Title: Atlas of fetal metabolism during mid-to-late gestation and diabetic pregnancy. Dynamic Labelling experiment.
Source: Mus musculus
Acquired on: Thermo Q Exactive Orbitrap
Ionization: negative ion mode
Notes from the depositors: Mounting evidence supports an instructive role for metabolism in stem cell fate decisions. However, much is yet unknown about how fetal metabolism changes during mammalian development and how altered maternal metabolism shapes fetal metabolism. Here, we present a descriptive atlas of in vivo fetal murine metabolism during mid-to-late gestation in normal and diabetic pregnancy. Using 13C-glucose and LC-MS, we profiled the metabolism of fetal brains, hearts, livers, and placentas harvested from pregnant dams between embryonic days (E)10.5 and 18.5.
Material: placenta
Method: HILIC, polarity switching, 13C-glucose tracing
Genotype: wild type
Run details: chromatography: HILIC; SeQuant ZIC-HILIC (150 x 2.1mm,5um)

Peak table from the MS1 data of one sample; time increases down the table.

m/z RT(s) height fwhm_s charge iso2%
434.2095 290 1.0e5 25 1 -
116.0744 290 1.0e5 19 - -
108.0187 290 9.9e4 18 - -
152.0215 290 8.7e4 18 - -
86.0232 290 7.7e4 37 - -
847.4454 290 7.3e4 22 1 -
443.1219 290 6.9e4 34 - -
140.0700 290 6.8e4 76 - -
124.0058 290 6.4e4 24 - -
216.0974 290 6.2e4 22 - -
171.0647 290 6.2e4 66 - -
284.0350 290 5.2e4 34 - -
401.1134 290 4.8e4 30 - -
168.0399 290 4.8e4 19 - -
252.0216 290 4.5e4 19 - -
201.0864 290 4.0e4 28 - -
262.0532 290 3.9e4 25 - -
116.0640 290 3.9e4 19 - -
134.9714 290 3.8e4 34 - -
127.0133 290 3.6e4 19 - -
997.6210 290 3.6e4 19 - -
189.0753 290 3.6e4 40 - -
668.3664 290 3.5e4 22 - -
518.1915 290 3.2e4 28 - -
235.0073 290 3.0e4 12 - -
746.3409 290 2.9e4 19 - -
246.1083 290 2.9e4 25 - -
863.4197 290 2.6e4 19 - -
195.0495 290 2.5e4 25 - -
143.0445 290 2.5e4 31 - -
629.2624 290 2.5e4 19 - -
307.0830 290 2.4e4 22 - -
752.3492 290 2.3e4 22 - -
211.1073 290 2.3e4 53 - -
200.0524 290 2.3e4 22 - -
116.0764 290 2.3e4 51 - -
172.0962 290 2.2e4 18 - -
170.0806 290 2.2e4 96 - -
283.1319 290 2.1e4 22 - -
158.0595 290 2.0e4 16 - -
174.0755 290 2.0e4 22 - -
226.1070 290 1.9e4 116 - -
291.1196 290 1.9e4 19 - -
869.4280 290 1.9e4 22 - -
269.2473 290 1.8e4 132 - -
162.0756 290 1.8e4 25 - -
96.9833 290 1.8e4 109 - -
170.0936 290 1.6e4 16 - -
433.1916 293 8.6e4 40 - -
240.0451 293 8.2e4 37 - -
357.1238 293 7.8e4 34 - -
151.0309 293 5.3e4 15 - -
154.0605 293 4.0e4 34 - -
151.0183 293 3.8e4 15 - -
187.0960 293 3.8e4 102 - -
166.0601 293 3.5e4 119 - -
635.2701 293 3.5e4 28 - -
249.0455 293 3.3e4 34 - -
312.0900 293 2.7e4 28 - -
188.9805 293 2.5e4 18 - -
185.1103 293 2.5e4 145 - -
319.1494 293 2.5e4 15 - -
512.1835 293 2.5e4 19 - -
211.0821 293 2.3e4 28 - -
156.0651 293 2.3e4 138 - -
184.1074 293 2.2e4 34 - -
265.0770 293 2.0e4 28 - -
168.0566 293 2.0e4 135 - -
213.0760 293 1.9e4 129 - -
262.1436 293 1.6e4 92 - -
651.2440 293 1.5e4 12 - -
95.0235 293 1.4e4 46 - -
277.1830 293 1.3e4 32 - -
103.0385 296 1.1e5 34 - -
108.0278 296 5.9e4 22 - -
300.0091 296 5.2e4 27 - -
417.0873 296 4.7e4 24 - -
373.0974 296 4.1e4 21 - -
132.0286 296 3.7e4 38 - -
290.0867 296 3.6e4 25 - -
256.0193 296 3.4e4 27 - -
166.0457 296 2.9e4 77 - -
238.0085 296 2.2e4 19 - -
127.9710 296 1.9e4 30 - -
166.0163 299 1.0e5 41 - -
119.0333 299 7.5e4 25 - -
343.1129 299 5.6e4 21 - -
241.0927 299 3.2e4 25 - -
262.0273 299 2.5e4 18 - -
202.0819 299 2.1e4 22 - -
338.1077 299 1.5e4 15 - -
226.0376 302 9.1e4 52 - -
254.0327 302 5.4e4 22 - -
457.1541 302 3.8e4 35 - -
302.0535 302 3.7e4 16 - -
278.0011 302 3.1e4 12 - -
321.9906 302 3.0e4 12 - -
337.9639 302 2.4e4 12 - -
126.0544 302 2.0e4 35 - -
177.0389 302 1.9e4 22 - -
127.9973 302 1.1e4 39 - -
110.0596 305 1.8e5 25 - -
131.0446 305 1.1e5 25 - -
140.9765 305 9.8e4 36 - -
222.0968 305 8.4e4 25 - -
176.0312 305 5.8e4 22 - -
212.0219 305 5.0e4 19 - -
153.0275 305 3.3e4 25 - -
131.0331 305 3.2e4 48 - -
216.0238 305 2.9e4 16 - -
297.9696 305 2.8e4 16 - -
175.0232 305 2.2e4 29 - -
376.1164 305 2.1e4 25 - -
252.0648 305 2.0e4 19 - -
278.0872 305 1.8e4 33 - -
446.0951 305 1.6e4 33 - -
189.0392 305 1.4e4 13 - -
108.0439 305 1.4e4 32 - -
121.0391 305 1.4e4 49 - -
166.0469 305 1.4e4 39 - -
82.0395 305 1.3e4 45 - -
145.1217 305 1.3e4 46 - -
97.0279 305 1.1e4 19 - -
94.0283 305 1.1e4 16 - -
291.1987 305 1.1e4 27 - -
122.9659 309 1.6e5 39 - -
244.9044 309 1.3e5 26 - -
188.9377 309 8.2e4 26 - -
310.8762 309 6.6e4 20 - -
154.9457 309 5.3e4 30 - -
228.9304 309 5.3e4 20 - -
92.0490 309 5.2e4 25 - -
223.0267 309 4.6e4 29 - -
448.7875 309 4.2e4 27 - -
231.9979 309 3.5e4 16 - -
169.0005 309 3.3e4 23 - -
432.8134 309 3.3e4 20 - -
350.8683 309 3.2e4 17 - -
206.9099 309 2.9e4 33 - -
211.0380 309 2.6e4 26 - -
192.0052 309 2.6e4 22 - -
206.9484 309 2.5e4 20 - -
253.9048 309 2.4e4 20 - -
313.9436 309 2.2e4 13 - -
416.8399 309 2.0e4 13 - -
122.0231 309 1.9e4 19 - -
292.1655 309 1.8e4 16 - -
327.9835 309 1.7e4 16 - -
203.0092 309 1.6e4 17 - -
293.8973 309 1.6e4 13 - -
166.9558 309 1.4e4 22 - -
171.9587 309 1.2e4 13 - -
145.9819 309 1.0e4 13 - -
302.1344 309 9.6e3 16 - -
270.0641 312 1.4e5 27 1 -
326.8499 312 1.1e5 27 - -
139.0416 312 6.9e4 20 - -
366.8420 312 5.4e4 23 - -
145.0490 312 3.6e4 59 - -
185.0415 312 3.4e4 22 - -
280.1389 312 3.2e4 13 - -
264.0589 312 2.6e4 20 - -
327.1280 312 2.2e4 13 - -
220.0812 312 2.1e4 54 - -
309.8714 312 2.0e4 20 - -
175.0602 312 1.9e4 106 - -
488.7797 312 1.8e4 16 - -
254.0882 312 1.7e4 16 - -
366.1023 312 1.7e4 26 - -
132.9219 312 1.6e4 22 - -
328.8477 312 1.5e4 16 - -
324.0710 312 1.4e4 16 - -
156.0108 312 1.3e4 49 - -
260.8785 315 1.7e5 27 - -
382.8160 315 6.7e4 27 - -
178.9324 315 6.6e4 33 - -
116.0667 315 5.6e4 13 - -
116.0743 315 5.5e4 23 - -
265.0429 315 5.1e4 24 - -
269.8789 315 3.7e4 27 - -
138.0383 315 3.5e4 16 - -
127.0384 315 3.3e4 48 - -
455.0952 315 3.1e4 25 - -
199.0365 315 3.1e4 20 - -
138.9690 315 2.6e4 48 - -
341.1448 315 2.6e4 16 - -
183.0397 315 2.5e4 16 - -
202.1180 315 2.3e4 23 - -
262.8766 315 2.2e4 23 - -
280.0327 315 2.2e4 16 - -
201.0155 315 2.1e4 20 - -
229.0468 315 2.1e4 16 - -
391.8165 315 1.7e4 16 - -
241.0082 315 1.6e4 13 - -
466.7596 315 1.5e4 13 - -
570.7248 315 1.5e4 16 - -
227.0438 315 1.5e4 22 - -
409.9287 315 1.5e4 20 - -
343.9571 315 1.3e4 20 - -
326.0995 315 1.2e4 29 - -
